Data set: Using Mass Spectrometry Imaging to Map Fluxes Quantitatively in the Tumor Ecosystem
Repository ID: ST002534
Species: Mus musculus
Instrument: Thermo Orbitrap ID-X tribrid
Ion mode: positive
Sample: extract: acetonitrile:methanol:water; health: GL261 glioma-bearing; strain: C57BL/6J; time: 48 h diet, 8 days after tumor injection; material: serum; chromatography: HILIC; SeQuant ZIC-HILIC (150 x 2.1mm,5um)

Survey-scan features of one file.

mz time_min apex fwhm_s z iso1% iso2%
429.091 7.81 2.3e4 11 1 44 -
374.087 7.81 1.9e4 15 - - -
392.056 7.81 1.8e4 13 - - -
454.094 7.81 1.7e4 11 - - -
298.052 7.81 1.6e4 11 - - -
394.062 7.81 1.4e4 15 - - -
375.091 7.81 1.3e4 11 - - -
102.130 7.81 1.3e4 20 - - -
485.022 7.81 1.2e4 11 - - -
484.018 7.81 1.1e4 13 - - -
395.066 7.81 9.8e3 11 - - -
474.069 7.81 9.3e3 9 - - -
142.123 7.81 5.9e3 60 - - -
174.077 7.81 5.5e3 35 - - -
430.105 7.84 1.6e5 13 - - -
194.988 7.84 1.0e5 11 - - -
449.077 7.84 9.8e4 11 - - -
431.108 7.84 9.4e4 13 - - -
451.084 7.84 6.4e4 13 - - -
432.112 7.84 6.2e4 13 1 28 15
450.080 7.84 5.1e4 13 - - -
452.087 7.84 5.0e4 11 - - -
453.090 7.84 2.8e4 11 - - -
216.969 7.84 2.4e4 11 - - -
471.059 7.84 1.7e4 13 - - -
431.098 7.84 1.6e4 11 - - -
207.124 7.84 1.4e4 74 - - -
473.066 7.84 1.3e4 11 - - -
301.170 7.84 1.3e4 22 - - -
432.101 7.84 1.1e4 9 - - -
206.140 7.84 1.1e4 51 - - -
472.062 7.84 1.1e4 11 - - -
393.059 7.84 1.0e4 11 - - -
140.107 7.84 9.8e3 431 - - -
83.086 7.84 8.4e3 180 - - -
247.140 7.84 7.7e3 15 - - -
283.175 7.84 6.8e3 48 - - -
297.175 7.84 6.4e3 9 - - -
212.128 7.84 6.2e3 49 - - -
181.142 7.84 6.2e3 24 - - -
198.112 7.84 6.2e3 33 - - -
133.086 7.84 5.9e3 35 - - -
152.057 7.84 5.5e3 18 - - -
343.192 7.88 4.8e4 13 - - -
156.081 7.88 3.8e4 75 - - -
315.186 7.88 2.3e4 13 - - -
265.177 7.88 2.2e4 55 - - -
110.074 7.88 2.2e4 15 - - -
344.195 7.88 2.0e4 9 - - -
298.912 7.88 1.3e4 40 - - -
119.069 7.88 1.0e4 57 - - -
110.075 7.88 9.8e3 26 - - -
165.102 7.88 8.2e3 355 - - -
209.103 7.88 7.3e3 94 - - -
145.097 7.88 7.3e3 94 - - -
124.039 7.88 6.7e3 22 - - -
102.129 7.88 6.6e3 9 - - -
164.007 7.88 6.4e3 118 - - -
200.041 7.92 3.6e4 53 - - -
283.019 7.92 1.4e4 9 - - -
376.890 7.92 8.2e3 15 - - -
246.206 7.92 5.1e3 20 - - -
128.954 7.95 7.6e4 15 - - -
220.935 7.95 6.2e4 49 - - -
276.930 7.95 4.3e4 55 - - -
161.128 7.95 2.1e4 13 - - -
144.927 7.95 1.7e4 13 - - -
242.917 7.95 1.4e4 13 - - -
280.902 7.95 1.3e4 42 - - -
165.113 7.95 1.0e4 79 - - -
236.909 7.95 6.7e3 35 - - -
246.133 7.95 5.4e3 20 - - -
106.088 7.99 2.4e4 15 - - -
156.081 7.99 1.8e4 22 - - -
148.080 7.99 1.0e4 11 - - -
140.071 7.99 7.0e3 125 - - -
164.921 8.03 8.7e4 11 - - -
508.003 8.03 4.6e4 13 - - -
106.089 8.03 1.7e4 9 - - -
180.894 8.03 1.3e4 13 - - -
340.884 8.03 1.2e4 18 - - -
184.063 8.03 9.7e3 13 - - -
92.071 8.03 7.6e3 31 - - -
221.117 8.03 6.8e3 96 - - -
117.066 8.03 5.3e3 13 - - -
142.939 8.06 1.7e5 11 - - -
70.065 8.06 9.5e4 15 - - -
198.943 8.06 1.9e4 13 - - -
158.912 8.06 1.6e4 9 - - -
240.142 8.06 7.8e3 59 - - -
133.076 8.06 5.9e3 41 - - -
73.076 8.06 5.5e3 18 - - -
193.159 8.06 5.4e3 24 - - -
262.888 8.10 6.2e4 11 - - -
137.983 8.10 3.8e4 9 - - -
176.962 8.10 3.7e4 15 - - -
252.977 8.10 1.9e4 9 - - -
120.957 8.10 1.1e4 9 - - -
179.126 8.10 6.5e3 50 - - -
258.920 8.14 4.4e4 26 - - -
314.915 8.14 2.1e4 60 - - -
318.902 8.14 2.0e4 13 - - -
242.642 8.14 1.6e4 13 - - -
133.028 8.14 1.3e4 15 - - -
248.022 8.14 1.2e4 11 - - -
144.066 8.14 6.9e3 127 - - -
336.897 8.14 6.6e3 13 - - -
253.964 8.17 3.7e4 22 - - -
416.873 8.17 3.4e4 11 - - -
116.107 8.17 2.1e4 17 - - -
313.947 8.17 1.2e4 11 - - -
244.191 8.17 6.5e3 78 - - -
132.081 8.17 5.7e3 24 - - -
121.065 8.21 5.3e3 24 - - -
176.963 8.25 2.1e4 34 - - -
613.159 8.25 1.2e4 11 - - -
508.901 8.25 1.2e4 9 - - -
182.154 8.25 7.8e3 101 - - -
135.117 8.25 6.3e3 28 - - -
369.962 8.28 1.1e5 13 - - -
176.967 8.28 1.0e5 34 - - -
176.966 8.28 7.5e4 24 - - -
176.975 8.28 6.9e4 15 - - -
280.994 8.28 4.4e4 45 - - -
115.123 8.28 3.6e4 92 - - -
308.992 8.28 3.4e4 11 - - -
337.935 8.28 3.1e4 13 - - -
545.926 8.28 3.1e4 11 - - -
352.924 8.28 2.3e4 52 - - -
484.956 8.28 2.0e4 9 - - -
660.920 8.28 1.9e4 11 - - -
599.950 8.28 1.5e4 11 - - -
423.986 8.28 1.2e4 9 - - -
202.997 8.28 1.2e4 9 - - -
472.872 8.28 1.1e4 9 - - -
259.975 8.28 1.1e4 37 - - -
258.978 8.28 9.8e3 43 - - -
335.130 8.28 8.6e3 24 - - -
188.958 8.28 8.4e3 147 - - -
201.160 8.28 8.3e3 41 - - -
353.912 8.28 6.6e3 9 - - -
176.107 8.28 6.4e3 43 - - -
140.082 8.28 6.2e3 28 - - -
199.987 8.32 7.4e4 26 - - -
374.905 8.32 5.7e4 41 1 14 15
721.890 8.32 2.2e4 15 - - -
139.018 8.32 2.0e4 326 - - -
304.161 8.32 1.9e4 11 - - -
106.053 8.32 1.7e4 70 - - -
306.168 8.32 1.5e4 11 - - -
305.165 8.32 1.5e4 8 - - -
97.005 8.32 1.5e4 26 - - -
95.997 8.32 1.1e4 30 - - -
307.172 8.32 1.1e4 8 - - -
552.857 8.32 7.6e3 17 - - -
88.233 8.32 7.4e3 37 - - -
705.644 8.32 7.1e3 21 - - -
88.234 8.32 5.9e3 19 - - -
581.811 8.32 5.3e3 15 - - -
178.086 8.32 5.0e3 26 - - -
92.032 8.32 4.8e3 41 - - -
176.976 8.35 7.9e4 24 - - -
276.155 8.35 5.0e4 13 - - -
278.162 8.35 3.5e4 11 - - -
176.965 8.35 3.4e4 19 - - -
277.159 8.35 2.8e4 13 - - -
352.922 8.35 2.3e4 34 - - -
279.165 8.35 2.3e4 11 - - -
550.868 8.35 2.2e4 45 - - -
176.979 8.35 2.0e4 24 - - -
352.948 8.35 2.0e4 15 - - -
275.988 8.35 1.6e4 26 - - -
176.961 8.35 1.2e4 52 - - -
164.067 8.35 1.2e4 72 - - -
149.071 8.35 1.2e4 431 - - -
280.169 8.35 1.1e4 8 - - -
185.128 8.35 8.1e3 24 - - -
85.065 8.35 5.8e3 30 - - -
153.074 8.35 5.3e3 28 - - -
119.060 8.35 5.0e3 28 - - -
390.891 8.35 4.6e3 24 - - -
257.978 8.39 8.6e4 61 - - -
239.967 8.39 6.8e4 59 1 12 14
123.040 8.39 3.8e4 326 - - -
97.991 8.39 3.1e4 328 - - -
217.998 8.39 1.1e4 19 - - -
190.957 8.39 1.0e4 155 - - -
390.882 8.39 9.8e3 39 - - -
705.867 8.39 9.1e3 67 - - -
88.114 8.39 8.9e3 28 - - -
897.854 8.39 8.3e3 48 - - -
405.847 8.39 8.2e3 50 - - -
144.138 8.39 6.9e3 52 - - -
279.686 8.39 6.6e3 13 - - -
208.133 8.39 6.2e3 54 - - -
282.991 8.39 6.1e3 19 - - -
153.102 8.42 8.5e3 41 - - -
173.165 8.42 6.9e3 74 - - -
170.154 8.42 6.8e3 149 - - -
169.097 8.42 5.8e3 74 - - -
